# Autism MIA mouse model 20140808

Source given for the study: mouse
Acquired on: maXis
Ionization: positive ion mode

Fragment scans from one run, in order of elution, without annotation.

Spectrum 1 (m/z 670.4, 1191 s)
m/e | Relative intensity
---: | ---:
670.4 | 100.00
598.5 | 39.04
474.8 | 34.25
667.9 | 32.89
588.7 | 29.44
508.8 | 28.08
564.2 | 28.08
523.8 | 27.39
228.7 | 26.71
613.7 | 26.71
668.4 | 25.34
573.4 | 23.29
497.8 | 22.61
497.8 | 21.23
338.2 | 19.86
667.4 | 19.86
221.1 | 19.18
644.8 | 19.18
652.7 | 17.81
599.3 | 17.13
537.8 | 16.44
632.7 | 11.65
574.2 | 10.27
666.3 | 9.59
667.6 | 8.91
670.6 | 6.85

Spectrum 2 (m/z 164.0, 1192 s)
m/e | Relative intensity
---: | ---:
134.0 | 100.00
139.6 | 85.30
107.0 | 78.27
141.6 | 63.57
143.0 | 49.46
119.0 | 37.50
113.0 | 32.06
140.6 | 30.98
148.6 | 30.98
140.0 | 29.35
126.0 | 28.81
128.1 | 28.27
125.0 | 27.71
130.5 | 27.71
131.1 | 27.71
143.0 | 27.17
116.0 | 26.64
126.5 | 26.64
127.0 | 26.10
135.0 | 25.54
118.9 | 24.45
122.0 | 23.91
150.5 | 23.91
155.1 | 23.91
159.5 | 23.91
164.0 | 22.83
137.1 | 22.28
163.7 | 22.28

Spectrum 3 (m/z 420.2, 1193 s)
m/e | Relative intensity
---: | ---:
420.2 | 100.00
146.1 | 40.11
364.2 | 38.43
177.1 | 37.84
352.2 | 37.28
339.4 | 34.47
357.9 | 33.33
390.9 | 32.76
401.7 | 32.76
389.4 | 31.64
356.4 | 31.08
367.6 | 30.52
351.9 | 29.93
367.3 | 29.93
370.9 | 29.93
166.1 | 29.37
245.1 | 29.37
363.3 | 29.37
352.4 | 28.25
144.1 | 27.69
230.9 | 26.56
281.9 | 26.56
298.2 | 26.56
394.7 | 26.56
380.9 | 25.98
212.9 | 24.85
221.1 | 24.85
278.0 | 23.73

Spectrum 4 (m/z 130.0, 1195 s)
m/e | Relative intensity
---: | ---:
89.0 | 100.00
106.5 | 95.46
118.0 | 89.40
92.6 | 75.78
98.5 | 75.78
47.8 | 71.19
117.5 | 71.19
118.5 | 68.16
98.0 | 63.62
91.5 | 59.08
58.5 | 24.24
108.0 | 9.09

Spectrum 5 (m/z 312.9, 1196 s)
m/e | Relative intensity
---: | ---:
294.9 | 100.00
276.9 | 93.16
258.9 | 54.74
251.0 | 43.16
295.9 | 41.58
312.9 | 41.58
296.9 | 38.94
257.9 | 35.79
302.0 | 33.15
263.9 | 31.57
284.4 | 31.05
267.1 | 30.52
208.5 | 28.96
281.1 | 27.91
282.0 | 27.91
144.9 | 27.37
261.9 | 27.37
168.8 | 26.83
135.3 | 25.27
173.9 | 25.27
296.7 | 25.27
269.9 | 24.73
290.9 | 24.73
309.9 | 24.73
158.9 | 23.68
273.4 | 23.16
253.3 | 22.63
273.9 | 22.63

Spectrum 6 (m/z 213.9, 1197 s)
m/e | Relative intensity
---: | ---:
134.0 | 100.00
165.0 | 56.79
168.0 | 51.61
129.5 | 46.46
204.5 | 39.99
89.0 | 38.72
125.5 | 38.72
173.6 | 38.72
180.0 | 38.72
120.5 | 38.06
164.0 | 37.43
165.5 | 37.43
183.4 | 36.77
190.5 | 36.77
116.0 | 36.13
173.0 | 36.13
175.0 | 36.13
178.0 | 35.47
192.0 | 35.47
191.1 | 34.20
206.1 | 33.54
63.0 | 32.91
155.0 | 32.91
98.0 | 32.25
117.0 | 32.25
168.9 | 32.25
210.0 | 32.25
180.0 | 30.96

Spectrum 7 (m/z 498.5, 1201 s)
m/e | Relative intensity
---: | ---:
498.6 | 100.00
480.3 | 47.92
189.8 | 46.53
496.9 | 44.43
448.5 | 40.97
144.1 | 39.58
349.4 | 39.58
441.9 | 38.89
441.3 | 37.50
484.6 | 37.50
498.3 | 37.50
335.9 | 36.82
166.1 | 36.11
173.1 | 34.72
352.4 | 34.72
415.5 | 34.03
496.6 | 34.03
374.4 | 33.33
465.7 | 33.33
177.1 | 32.64
458.8 | 32.64
397.2 | 31.25
292.1 | 29.86
479.2 | 29.86
389.9 | 29.17
424.8 | 29.17
426.9 | 29.17
221.1 | 28.47

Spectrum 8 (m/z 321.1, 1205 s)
m/e | Relative intensity
---: | ---:
321.1 | 100.00
151.0 | 64.31
286.4 | 42.14
198.9 | 41.43
269.9 | 41.43
181.0 | 39.99
321.2 | 38.57
127.9 | 37.87
261.9 | 37.87
115.2 | 37.13
267.9 | 37.13
270.4 | 37.13
84.1 | 36.43
168.9 | 36.43
254.4 | 35.01
255.0 | 34.28
227.0 | 33.57
199.0 | 32.86
298.9 | 32.15
242.4 | 31.42
264.4 | 31.42
151.1 | 30.00
285.9 | 29.30
113.3 | 28.56
196.7 | 28.56
252.1 | 27.86
255.1 | 27.86
271.9 | 27.86

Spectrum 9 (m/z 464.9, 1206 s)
m/e | Relative intensity
---: | ---:
464.7 | 100.00
313.9 | 56.58
428.9 | 55.64
180.1 | 54.71
414.8 | 54.71
310.9 | 53.78
369.9 | 53.78
400.9 | 53.78
416.5 | 52.80
195.1 | 50.00
210.1 | 50.00
353.6 | 49.07
362.9 | 49.07
412.6 | 47.16
359.9 | 45.27
195.1 | 43.38
177.1 | 42.44
303.0 | 42.44
318.1 | 42.44
365.4 | 41.51
465.2 | 41.51
291.2 | 40.56
414.8 | 40.56
416.8 | 40.56
219.9 | 39.62
309.3 | 39.62
390.8 | 39.62
438.2 | 39.62

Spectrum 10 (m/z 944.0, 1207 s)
m/e | Relative intensity
---: | ---:
944.0 | 100.00
765.1 | 27.66
795.4 | 25.54
829.9 | 25.00
860.8 | 23.40
774.6 | 22.88
770.6 | 22.34
830.7 | 19.68
713.2 | 18.62
808.7 | 18.62
812.6 | 18.09
893.6 | 18.09
758.7 | 16.49
883.1 | 15.43
857.6 | 13.29
848.7 | 12.23
844.0 | 11.70
786.1 | 10.64
684.7 | 10.11
862.1 | 6.92
225.0 | 5.85
770.5 | 5.32
802.6 | 3.72
47.8 | 2.66

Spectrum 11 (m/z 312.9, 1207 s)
m/e | Relative intensity
---: | ---:
294.9 | 100.00
276.9 | 74.41
312.9 | 50.59
290.9 | 45.46
260.9 | 34.67
258.9 | 34.08
277.9 | 34.08
282.9 | 33.52
299.9 | 32.96
248.9 | 31.25
272.4 | 31.25
194.8 | 30.69
292.5 | 30.69
290.7 | 30.10
294.0 | 30.10
269.4 | 29.54
209.1 | 28.42
258.4 | 27.27
289.9 | 27.27
294.7 | 26.71
290.4 | 25.56
297.9 | 25.56
253.9 | 25.00
241.2 | 24.43
313.2 | 24.43
278.9 | 23.86
159.9 | 23.29
230.9 | 23.29

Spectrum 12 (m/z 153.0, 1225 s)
m/e | Relative intensity
---: | ---:
148.6 | 100.00
128.1 | 80.52
102.0 | 55.96
140.1 | 55.08
101.0 | 50.83
112.0 | 47.44
143.0 | 47.44
153.0 | 45.75
139.6 | 44.92
146.0 | 44.92
108.6 | 44.07
98.0 | 43.19
139.6 | 41.50
88.9 | 38.13
131.0 | 38.13
126.7 | 37.28
127.0 | 36.45
128.0 | 35.60
134.6 | 35.60
109.1 | 34.74
130.6 | 34.74
114.4 | 33.06
116.9 | 33.06
125.6 | 33.06
153.1 | 32.20
65.4 | 31.35
123.0 | 31.35
134.9 | 29.66

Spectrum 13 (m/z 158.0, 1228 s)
m/e | Relative intensity
---: | ---:
134.0 | 100.00
125.0 | 55.42
107.0 | 37.72
143.0 | 32.57
107.0 | 19.71
144.6 | 19.14
45.7 | 18.29
53.2 | 17.43
109.0 | 16.86
136.0 | 16.86
135.0 | 16.58
77.6 | 15.43
125.0 | 15.43
117.0 | 15.15
126.0 | 14.86
108.0 | 14.58
68.0 | 14.28
116.0 | 14.28
135.0 | 13.15
143.5 | 12.85
98.0 | 12.57
141.0 | 12.57
120.5 | 12.00
145.9 | 12.00
53.0 | 11.43
143.5 | 11.43
88.8 | 11.15
110.5 | 10.86

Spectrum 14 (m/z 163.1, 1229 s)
m/e | Relative intensity
---: | ---:
148.6 | 100.00
121.5 | 94.29
128.0 | 65.19
116.0 | 64.55
116.5 | 59.47
134.5 | 46.19
134.0 | 43.68
155.0 | 43.68
139.6 | 41.75
119.0 | 39.87
140.1 | 37.96
154.0 | 37.96
130.6 | 37.33
146.1 | 36.69
110.0 | 34.81
143.0 | 34.81
123.5 | 34.18
140.6 | 34.18
117.0 | 33.54
131.1 | 33.54
89.0 | 32.91
118.0 | 32.91
137.6 | 32.28
144.0 | 32.28
130.7 | 31.64
98.0 | 31.01
114.0 | 30.37
135.1 | 30.37

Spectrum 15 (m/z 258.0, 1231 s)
m/e | Relative intensity
---: | ---:
235.0 | 100.00
198.9 | 86.87
258.0 | 65.77
214.9 | 59.67
196.1 | 58.79
139.0 | 56.15
153.0 | 53.52
62.6 | 50.88
199.9 | 50.00
240.0 | 48.24
236.0 | 47.36
256.2 | 46.48
217.0 | 44.73
149.1 | 43.85
234.4 | 43.85
229.4 | 42.11
229.4 | 42.11
250.9 | 42.11
194.9 | 41.24
253.0 | 40.36
235.9 | 38.60
239.1 | 37.72
194.9 | 36.84
198.6 | 36.84
235.0 | 36.84
241.9 | 36.84
254.9 | 36.84
125.1 | 35.96

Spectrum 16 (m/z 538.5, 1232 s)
m/e | Relative intensity
---: | ---:
498.5 | 100.00
507.5 | 78.12
490.0 | 52.34
176.0 | 43.75
250.5 | 43.75
487.8 | 42.97
446.9 | 42.19
480.5 | 40.62
532.3 | 40.62
195.1 | 39.84
489.5 | 39.06
517.0 | 39.06
519.0 | 38.28
463.8 | 37.50
510.1 | 37.50
526.8 | 35.94
410.9 | 35.16
467.8 | 35.16
499.1 | 35.16
453.3 | 34.38
155.1 | 33.59
535.3 | 33.59
510.0 | 32.81
519.5 | 32.03
203.1 | 31.25
339.5 | 31.25
477.4 | 31.25
495.4 | 31.25

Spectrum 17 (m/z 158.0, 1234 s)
m/e | Relative intensity
---: | ---:
134.0 | 100.00
116.0 | 82.67
107.0 | 47.92
143.0 | 40.09
144.0 | 38.84
107.0 | 38.43
125.0 | 33.47
135.6 | 29.35
106.1 | 28.52
95.2 | 28.10
134.9 | 24.79
98.0 | 21.48
158.1 | 21.48
126.0 | 21.07
143.5 | 21.07
48.7 | 19.84
51.3 | 19.84
115.0 | 19.84
141.0 | 18.59
97.0 | 18.18
147.6 | 18.18
117.0 | 17.36
136.0 | 16.94
118.9 | 16.53
139.1 | 16.53
108.0 | 16.11
106.8 | 14.05
155.0 | 13.64

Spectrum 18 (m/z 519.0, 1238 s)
m/e | Relative intensity
---: | ---:
507.5 | 100.00
498.5 | 77.59
384.2 | 41.94
499.0 | 41.38
496.8 | 35.62
499.5 | 35.06
498.6 | 32.76
425.9 | 32.18
511.0 | 31.62
516.5 | 29.32
490.3 | 27.00
472.3 | 25.85
501.7 | 25.29
508.5 | 25.29
451.5 | 24.71
480.5 | 24.71
441.2 | 24.13
474.8 | 24.13
379.8 | 23.56
459.3 | 23.56
212.9 | 22.99
490.0 | 22.99
516.3 | 22.41
210.1 | 21.84
442.5 | 21.84
469.8 | 21.26
391.8 | 20.12
416.8 | 20.12

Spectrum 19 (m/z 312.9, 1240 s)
m/e | Relative intensity
---: | ---:
294.9 | 100.00
258.9 | 68.36
276.9 | 60.21
296.9 | 43.36
295.9 | 42.85
223.4 | 37.26
308.9 | 34.18
266.9 | 31.64
186.0 | 29.59
216.4 | 28.56
152.4 | 27.05
267.9 | 27.05
271.1 | 27.05
277.9 | 26.54
312.9 | 26.54
250.8 | 25.51
109.1 | 25.00
259.9 | 25.00
243.6 | 24.49
298.9 | 24.49
146.2 | 23.97
212.4 | 23.97
243.0 | 23.97
291.9 | 23.97
227.7 | 23.47
274.1 | 23.47
301.8 | 23.47
80.8 | 22.96

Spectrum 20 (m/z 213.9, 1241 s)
m/e | Relative intensity
---: | ---:
134.0 | 100.00
143.0 | 42.31
145.0 | 31.25
191.9 | 31.25
171.0 | 29.81
89.9 | 29.32
89.4 | 28.86
173.0 | 28.37
194.1 | 27.88
197.0 | 27.88
112.6 | 27.39
169.9 | 26.93
174.4 | 26.93
137.0 | 26.44
184.9 | 26.44
177.0 | 25.95
190.5 | 25.95
143.0 | 25.49
143.5 | 25.49
135.0 | 25.00
107.0 | 23.56
134.5 | 23.56
182.9 | 23.56
174.3 | 23.07
201.0 | 23.07
195.0 | 22.60
49.1 | 22.12
125.0 | 22.12

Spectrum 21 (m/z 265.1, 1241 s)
m/e | Relative intensity
---: | ---:
139.0 | 100.00
243.9 | 62.26
154.0 | 61.23
201.5 | 60.21
174.1 | 59.18
228.0 | 58.15
263.1 | 58.15
265.2 | 53.08
230.9 | 52.05
246.1 | 52.05
217.0 | 51.03
232.9 | 51.03
262.9 | 51.03
259.4 | 48.97
156.0 | 47.95
251.4 | 47.95
121.0 | 45.92
137.0 | 45.92
151.0 | 45.92
126.9 | 44.90
240.4 | 44.90
205.2 | 43.87
212.9 | 43.87
213.0 | 43.87
179.0 | 42.85
200.9 | 42.85
245.8 | 42.85
182.9 | 40.82

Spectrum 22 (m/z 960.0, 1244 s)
m/e | Relative intensity
---: | ---:
960.0 | 100.00
956.0 | 39.75
626.5 | 38.40
879.3 | 35.77
718.2 | 32.45
790.7 | 29.81
839.1 | 26.49
512.9 | 25.83
948.6 | 24.50
899.0 | 22.52
910.6 | 22.52
800.7 | 21.85
485.2 | 19.20
960.1 | 19.20
872.6 | 17.22
844.6 | 15.89
958.0 | 15.23
826.8 | 11.92
842.7 | 11.26
890.7 | 11.26
854.4 | 9.94
862.9 | 8.61
956.2 | 7.95
959.7 | 6.62
68.6 | 3.97

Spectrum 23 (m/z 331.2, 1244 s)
m/e | Relative intensity
---: | ---:
331.2 | 100.00
309.4 | 63.04
253.9 | 42.46
297.2 | 41.77
272.9 | 40.41
151.0 | 39.04
268.9 | 36.99
281.0 | 35.62
311.9 | 35.62
279.0 | 34.25
288.9 | 34.25
294.9 | 33.57
261.4 | 32.20
329.2 | 32.20
170.4 | 31.52
269.9 | 31.52
268.0 | 30.81
314.3 | 30.13
192.9 | 29.44
221.2 | 29.44
295.5 | 29.44
232.9 | 28.08
282.9 | 28.08
312.9 | 28.08
170.7 | 27.39
286.9 | 27.39
324.0 | 27.39
296.1 | 26.71

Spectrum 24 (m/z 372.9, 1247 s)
m/e | Relative intensity
---: | ---:
354.9 | 100.00
371.2 | 38.28
261.5 | 34.94
372.9 | 28.22
157.2 | 27.76
355.1 | 25.37
319.9 | 24.88
346.9 | 24.88
321.4 | 24.40
171.0 | 23.93
328.4 | 23.93
321.0 | 23.45
341.5 | 22.96
370.2 | 22.96
182.9 | 22.49
141.1 | 22.01
156.0 | 21.53
213.1 | 21.06
324.9 | 21.06
353.9 | 21.06
354.8 | 21.06
209.1 | 20.57
312.5 | 20.09
318.9 | 20.09
283.3 | 19.62
325.0 | 19.62
355.1 | 19.62
270.0 | 19.14

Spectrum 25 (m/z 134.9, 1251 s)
m/e | Relative intensity
---: | ---:
107.0 | 100.00
98.0 | 63.82
116.0 | 60.94
125.0 | 60.01
99.0 | 57.13
125.0 | 51.42
90.1 | 45.70
97.9 | 41.89
115.1 | 31.42
116.9 | 29.52
127.5 | 16.19

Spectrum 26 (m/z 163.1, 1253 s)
m/e | Relative intensity
---: | ---:
130.6 | 100.00
143.0 | 89.11
148.6 | 82.62
125.0 | 80.42
116.0 | 78.22
139.6 | 74.61
140.1 | 69.53
134.0 | 64.50
131.1 | 52.20
143.5 | 45.65
119.0 | 44.90
142.7 | 44.19
152.0 | 43.48
143.0 | 42.02
101.0 | 41.31
121.6 | 41.31
109.0 | 39.87
114.1 | 35.50
137.1 | 35.50
147.0 | 35.50
86.0 | 34.77
110.0 | 34.77
94.4 | 34.06
137.6 | 34.06
123.1 | 33.33
126.0 | 33.33
140.6 | 32.62
99.0 | 31.88

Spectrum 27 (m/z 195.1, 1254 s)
m/e | Relative intensity
---: | ---:
157.0 | 100.00
195.1 | 61.13
185.1 | 49.58
170.6 | 48.75
158.0 | 47.92
167.0 | 47.92
145.5 | 44.63
98.0 | 42.97
174.0 | 42.97
134.9 | 42.14
134.0 | 39.67
73.1 | 38.01
176.0 | 37.18
46.5 | 35.55
167.1 | 35.55
175.0 | 35.55
125.0 | 34.72
173.3 | 34.72
176.6 | 34.72
158.5 | 33.89
118.9 | 33.06
169.1 | 32.23
173.1 | 32.23
99.7 | 31.40
139.0 | 30.57
195.1 | 30.57
155.0 | 29.76
179.2 | 28.93

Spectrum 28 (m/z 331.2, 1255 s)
m/e | Relative intensity
---: | ---:
331.2 | 100.00
290.9 | 44.19
257.1 | 38.11
299.9 | 35.91
313.0 | 34.25
322.9 | 32.06
107.8 | 30.93
280.6 | 30.40
287.2 | 30.40
249.9 | 29.27
329.2 | 29.27
306.9 | 28.17
310.2 | 28.17
202.0 | 27.61
329.1 | 27.61
235.0 | 27.08
329.1 | 26.51
137.7 | 25.98
172.1 | 25.98
233.5 | 25.98
305.4 | 25.98
319.4 | 25.42
300.9 | 24.87
141.1 | 24.30
194.9 | 24.30
205.4 | 24.30
139.9 | 23.75
307.9 | 23.21

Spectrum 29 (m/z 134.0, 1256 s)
m/e | Relative intensity
---: | ---:
134.0 | 100.00
125.0 | 31.79
95.5 | 28.71
107.0 | 27.69
116.0 | 26.15
122.0 | 26.15
107.5 | 25.12
126.0 | 25.12
108.0 | 22.56
126.0 | 22.05
115.0 | 18.97
117.6 | 17.43
116.9 | 16.41
117.2 | 13.33
134.3 | 8.20
134.1 | 5.64

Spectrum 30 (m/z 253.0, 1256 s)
m/e | Relative intensity
---: | ---:
235.0 | 100.00
216.9 | 43.60
235.9 | 36.04
198.9 | 32.28
253.0 | 28.20
239.9 | 20.35
224.2 | 20.06
167.5 | 19.76
199.9 | 19.76
236.9 | 19.48
197.9 | 18.60
200.1 | 18.60
201.6 | 18.60
221.9 | 18.31
53.2 | 17.74
208.4 | 17.44
203.5 | 16.86
191.1 | 16.56
193.9 | 16.28
168.1 | 15.70
228.2 | 15.70
236.4 | 15.41
230.9 | 15.11
231.9 | 15.11
108.2 | 14.83
216.9 | 14.83
249.4 | 14.83
167.9 | 14.25

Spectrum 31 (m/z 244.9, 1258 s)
m/e | Relative intensity
---: | ---:
197.0 | 100.00
201.1 | 77.34
197.1 | 75.24
206.9 | 68.02
93.1 | 63.92
204.9 | 59.81
240.9 | 59.81
222.1 | 58.74
167.0 | 56.69
200.6 | 56.69
220.9 | 56.69
230.9 | 55.66
209.9 | 54.64
151.0 | 53.61
186.0 | 53.61
189.0 | 52.59
166.9 | 50.54
201.0 | 50.54
238.1 | 49.49
63.0 | 47.41
176.9 | 47.41
221.9 | 47.41
158.0 | 46.39
212.9 | 46.39
219.0 | 46.39
230.0 | 45.36
245.0 | 45.36
134.9 | 44.34

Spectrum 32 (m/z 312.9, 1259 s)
m/e | Relative intensity
---: | ---:
294.9 | 100.00
276.9 | 51.07
271.9 | 34.40
101.1 | 32.25
285.9 | 30.64
299.9 | 30.64
221.0 | 29.03
269.9 | 29.03
282.4 | 28.49
225.4 | 27.42
291.4 | 27.42
292.9 | 27.42
300.9 | 27.42
308.9 | 27.42
254.9 | 26.88
303.4 | 26.88
307.9 | 26.88
303.9 | 26.34
269.9 | 25.81
265.0 | 25.27
277.9 | 25.27
264.0 | 24.73
299.4 | 24.73
291.9 | 24.19
229.9 | 23.66
233.2 | 23.66
291.9 | 23.66
108.7 | 23.12

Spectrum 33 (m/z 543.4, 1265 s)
m/e | Relative intensity
---: | ---:
507.5 | 100.00
498.5 | 90.38
489.5 | 59.86
543.4 | 58.74
508.0 | 55.37
177.1 | 38.99
464.9 | 38.43
480.5 | 31.64
499.0 | 31.64
509.5 | 31.64
489.5 | 31.08
210.1 | 30.52
314.9 | 29.93
466.5 | 29.93
356.3 | 28.81
461.5 | 28.81
232.1 | 28.25
350.9 | 28.25
369.9 | 28.25
510.0 | 28.25
446.9 | 27.69
265.2 | 27.12
442.5 | 27.12
499.8 | 27.12
314.5 | 26.56
357.8 | 26.56
352.9 | 25.98
445.0 | 25.98

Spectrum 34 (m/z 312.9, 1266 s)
m/e | Relative intensity
---: | ---:
294.9 | 100.00
276.9 | 56.45
312.9 | 44.70
249.5 | 42.46
232.0 | 36.30
277.9 | 35.74
275.4 | 30.74
275.4 | 30.74
47.1 | 29.61
299.9 | 29.61
263.4 | 29.05
281.0 | 29.05
219.6 | 28.49
233.9 | 28.49
248.9 | 27.93
250.9 | 27.93
260.9 | 27.93
269.9 | 27.93
304.8 | 27.93
301.6 | 27.37
181.1 | 26.25
258.9 | 25.71
133.7 | 25.15
201.9 | 25.15
269.9 | 25.15
281.9 | 25.15
287.9 | 24.02
166.2 | 23.46

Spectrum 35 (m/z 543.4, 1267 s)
m/e | Relative intensity
---: | ---:
507.5 | 100.00
508.0 | 97.27
498.5 | 89.89
543.4 | 45.41
489.5 | 41.28
516.5 | 33.94
251.2 | 31.20
472.8 | 28.44
151.9 | 26.61
480.5 | 26.61
489.2 | 26.15
490.0 | 26.15
509.5 | 26.15
232.9 | 25.68
481.0 | 25.68
350.9 | 25.22
532.9 | 25.22
499.0 | 24.77
133.1 | 24.32
424.9 | 24.32
527.4 | 24.32
393.8 | 23.85
498.8 | 22.94
177.1 | 22.47
499.0 | 22.47
252.5 | 22.02
363.0 | 22.02
232.1 | 21.56

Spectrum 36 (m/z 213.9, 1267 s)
m/e | Relative intensity
---: | ---:
134.0 | 100.00
143.0 | 58.74
180.5 | 28.71
192.4 | 28.71
214.2 | 28.25
107.6 | 27.34
163.1 | 27.34
192.1 | 26.90
188.5 | 25.56
109.0 | 24.66
125.0 | 24.66
196.0 | 24.66
106.6 | 23.77
179.1 | 23.77
136.5 | 23.32
144.0 | 23.32
200.9 | 23.32
130.9 | 22.42
201.9 | 22.42
116.0 | 21.97
127.5 | 21.97
137.1 | 21.97
173.0 | 21.97
179.5 | 21.97
168.3 | 21.52
201.5 | 21.52
209.9 | 21.52
125.5 | 20.63

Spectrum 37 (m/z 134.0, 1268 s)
m/e | Relative intensity
---: | ---:
125.0 | 100.00
98.0 | 43.26
116.5 | 43.26
134.0 | 41.14
128.7 | 39.01
96.0 | 34.03
127.0 | 34.03
116.0 | 31.91
114.0 | 25.54
105.8 | 3.55

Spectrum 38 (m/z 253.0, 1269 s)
m/e | Relative intensity
---: | ---:
235.0 | 100.00
253.0 | 43.07
216.9 | 37.40
173.0 | 31.45
235.0 | 28.61
198.9 | 21.53
218.9 | 21.53
248.9 | 20.96
224.5 | 19.26
200.4 | 18.70
153.0 | 18.13
169.1 | 17.57
146.4 | 17.29
218.4 | 17.29
201.0 | 16.99
72.7 | 16.71
203.9 | 16.71
127.0 | 15.87
185.9 | 15.58
237.1 | 15.58
167.0 | 15.30
160.0 | 15.01
194.9 | 15.01
142.4 | 14.73
157.9 | 14.45
176.9 | 14.45
195.0 | 14.45
214.0 | 14.45

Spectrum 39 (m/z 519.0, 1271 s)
m/e | Relative intensity
---: | ---:
498.5 | 100.00
507.5 | 50.54
339.5 | 36.11
284.2 | 33.89
398.6 | 33.89
495.8 | 32.79
416.6 | 29.44
499.0 | 29.44
310.4 | 28.34
437.5 | 28.34
500.5 | 26.12
458.3 | 25.56
479.9 | 25.00
460.8 | 24.44
495.1 | 24.44
474.8 | 23.33
510.0 | 23.33
195.9 | 22.78
410.8 | 22.78
450.9 | 22.22
451.5 | 21.67
295.9 | 20.56
404.9 | 20.00
495.2 | 20.00
442.5 | 19.45
397.9 | 18.88
424.9 | 18.88
497.1 | 18.88

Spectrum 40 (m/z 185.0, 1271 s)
m/e | Relative intensity
---: | ---:
134.0 | 100.00
125.0 | 59.81
173.0 | 56.20
155.0 | 54.10
163.9 | 35.57
98.0 | 35.06
117.0 | 35.06
134.5 | 32.47
174.0 | 30.93
125.5 | 30.42
114.0 | 29.91
123.0 | 28.86
145.1 | 28.34
152.0 | 28.34
165.0 | 27.83
167.0 | 27.83
173.5 | 27.83
95.1 | 26.81
179.0 | 26.81
136.9 | 26.29
185.0 | 26.29
116.0 | 25.78
171.0 | 25.78
175.0 | 25.27
157.9 | 24.74
105.6 | 24.23
126.0 | 24.23
162.0 | 23.71

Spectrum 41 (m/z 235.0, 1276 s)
m/e | Relative intensity
---: | ---:
235.0 | 100.00
201.0 | 33.50
128.8 | 31.98
197.9 | 31.47
216.9 | 31.47
153.5 | 30.47
107.3 | 29.96
175.9 | 29.96
144.0 | 28.93
183.9 | 28.42
191.9 | 27.93
182.9 | 27.42
141.6 | 26.39
176.0 | 25.88
51.9 | 24.37
221.0 | 24.37
90.3 | 23.35
159.8 | 23.35
172.0 | 23.35
173.9 | 23.35
178.9 | 23.35
135.1 | 22.34
185.9 | 21.83
212.0 | 21.83
134.0 | 21.33
154.2 | 21.33
175.8 | 20.81
203.9 | 20.81

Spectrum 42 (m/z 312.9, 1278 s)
m/e | Relative intensity
---: | ---:
294.9 | 100.00
276.9 | 52.10
312.9 | 31.79
262.9 | 27.95
279.9 | 27.95
181.1 | 26.27
309.9 | 25.85
204.1 | 25.42
264.9 | 25.00
45.2 | 24.16
295.9 | 23.73
242.9 | 23.30
232.9 | 22.88
95.6 | 22.46
251.9 | 22.46
179.9 | 22.03
182.1 | 21.61
300.9 | 21.19
237.1 | 20.76
286.4 | 20.76
302.4 | 20.34
255.9 | 19.91
236.9 | 19.49
313.2 | 19.49
195.1 | 19.07
270.9 | 19.07
292.0 | 19.07
302.9 | 19.07

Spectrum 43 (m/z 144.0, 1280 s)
m/e | Relative intensity
---: | ---:
134.0 | 100.00
125.0 | 92.53
104.0 | 87.22
134.9 | 84.05
107.0 | 70.19
125.5 | 68.10
144.0 | 59.59
132.6 | 58.51
138.5 | 56.39
144.0 | 56.39
122.0 | 55.32
97.0 | 53.20
57.4 | 52.12
116.0 | 52.12
133.0 | 51.08
141.9 | 51.08
132.0 | 50.00
132.0 | 47.88
98.0 | 46.80
135.5 | 44.68
137.1 | 44.68
144.0 | 43.61
102.9 | 42.56
61.6 | 40.41
99.0 | 38.29
137.3 | 30.85
124.0 | 27.66
106.1 | 21.28

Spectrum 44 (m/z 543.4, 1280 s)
m/e | Relative intensity
---: | ---:
507.5 | 100.00
498.5 | 70.51
508.0 | 32.79
481.5 | 30.32
516.5 | 29.10
499.0 | 27.47
133.1 | 25.83
501.8 | 25.83
480.5 | 25.42
442.5 | 24.58
441.3 | 24.18
177.1 | 22.95
543.4 | 22.95
510.0 | 22.13
250.1 | 20.50
396.0 | 20.50
339.5 | 20.08
426.9 | 19.68
454.9 | 19.68
483.8 | 19.68
126.5 | 19.26
209.1 | 19.26
451.5 | 19.26
489.5 | 19.26
498.6 | 19.26
537.8 | 19.26
500.1 | 18.85
543.2 | 18.85

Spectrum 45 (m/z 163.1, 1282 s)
m/e | Relative intensity
---: | ---:
139.6 | 100.00
148.6 | 56.15
130.6 | 47.80
143.0 | 40.36
116.0 | 32.45
112.5 | 30.25
122.6 | 28.93
137.0 | 27.61
68.0 | 25.88
137.1 | 25.88
101.5 | 24.11
117.0 | 24.11
140.1 | 24.11
101.0 | 23.68
128.1 | 23.68
69.6 | 23.24
116.5 | 23.24
98.5 | 22.36
148.8 | 22.36
152.4 | 22.36
128.5 | 21.92
137.6 | 21.92
147.5 | 21.50
151.6 | 21.50
115.0 | 21.06
139.7 | 21.06
154.0 | 21.06
119.0 | 20.61

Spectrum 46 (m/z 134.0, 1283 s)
m/e | Relative intensity
---: | ---:
134.0 | 100.00
125.0 | 58.15
107.0 | 38.60
98.0 | 35.33
93.1 | 31.52
116.0 | 29.88
90.9 | 28.27
116.9 | 25.54
91.0 | 21.19
134.1 | 18.48
129.6 | 16.31
104.0 | 11.41
113.0 | 9.78
93.1 | 7.07
131.5 | 5.44

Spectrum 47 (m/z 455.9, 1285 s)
m/e | Relative intensity
---: | ---:
456.2 | 100.00
397.1 | 35.52
389.8 | 34.96
129.8 | 31.69
314.8 | 31.69
340.2 | 31.15
340.9 | 31.15
379.2 | 28.42
177.1 | 27.88
394.8 | 27.32
453.8 | 27.32
302.9 | 26.78
379.3 | 26.78
396.9 | 26.22
428.0 | 25.68
410.8 | 24.58
195.1 | 24.05
245.3 | 24.05
431.0 | 24.05
438.4 | 24.05
302.4 | 22.95
199.1 | 22.40
375.9 | 22.40
379.2 | 22.40
432.9 | 21.86
140.1 | 21.31
414.9 | 21.31
369.8 | 19.68

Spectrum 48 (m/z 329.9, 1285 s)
m/e | Relative intensity
---: | ---:
265.9 | 100.00
287.6 | 98.56
302.2 | 94.22
220.2 | 87.00
294.0 | 84.12
307.6 | 84.12
311.9 | 79.71
330.1 | 78.27
230.9 | 76.82
274.3 | 75.38
269.0 | 72.49
287.1 | 71.05
330.2 | 69.60
188.4 | 66.68
111.1 | 65.23
285.0 | 65.23
48.6 | 60.90
182.9 | 59.42
260.9 | 59.42
313.2 | 56.53
197.0 | 55.09
227.0 | 55.09
109.1 | 53.65
200.9 | 53.65
284.4 | 53.65
296.0 | 52.20
194.0 | 49.28
306.4 | 49.28

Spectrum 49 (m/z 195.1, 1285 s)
m/e | Relative intensity
---: | ---:
175.0 | 100.00
157.0 | 82.86
139.0 | 81.45
181.5 | 48.56
172.6 | 45.70
187.5 | 45.00
134.9 | 43.58
155.0 | 43.58
167.5 | 42.14
89.7 | 41.43
176.0 | 41.43
76.2 | 40.72
142.6 | 40.72
145.1 | 40.72
172.0 | 40.72
176.0 | 40.72
136.9 | 39.99
128.5 | 38.57
155.1 | 36.43
193.0 | 36.43
144.0 | 35.72
166.4 | 35.72
135.1 | 35.01
171.1 | 35.01
124.1 | 34.28
186.6 | 34.28
163.0 | 33.57
180.0 | 33.57

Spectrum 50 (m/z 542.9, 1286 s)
m/e | Relative intensity
---: | ---:
498.5 | 100.00
507.5 | 91.89
510.0 | 81.30
519.0 | 40.43
164.0 | 28.08
350.9 | 27.25
454.8 | 25.95
508.0 | 25.95
541.3 | 25.54
424.5 | 24.68
422.2 | 23.83
480.5 | 23.40
262.1 | 22.97
166.1 | 22.56
540.8 | 22.13
325.7 | 21.70
199.1 | 21.28
355.3 | 21.28
501.0 | 21.28
239.1 | 20.85
512.1 | 20.85
221.1 | 20.42
244.2 | 20.42
519.3 | 20.42
535.9 | 20.42
271.1 | 20.00
332.9 | 20.00
461.8 | 20.00

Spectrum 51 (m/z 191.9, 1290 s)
m/e | Relative intensity
---: | ---:
167.0 | 100.00
170.5 | 59.86
124.0 | 49.61
158.0 | 48.02
123.5 | 47.24
116.5 | 46.46
150.0 | 45.68
177.0 | 45.68
178.1 | 44.87
142.5 | 44.09
179.9 | 44.09
125.0 | 43.31
166.5 | 42.53
167.5 | 42.53
169.0 | 42.53
172.0 | 42.53
56.3 | 41.72
145.0 | 41.72
190.1 | 41.72
170.0 | 40.94
132.0 | 39.38
130.0 | 38.57
155.0 | 38.57
136.9 | 37.79
153.5 | 37.01
163.8 | 37.01
153.0 | 35.42
157.0 | 34.64
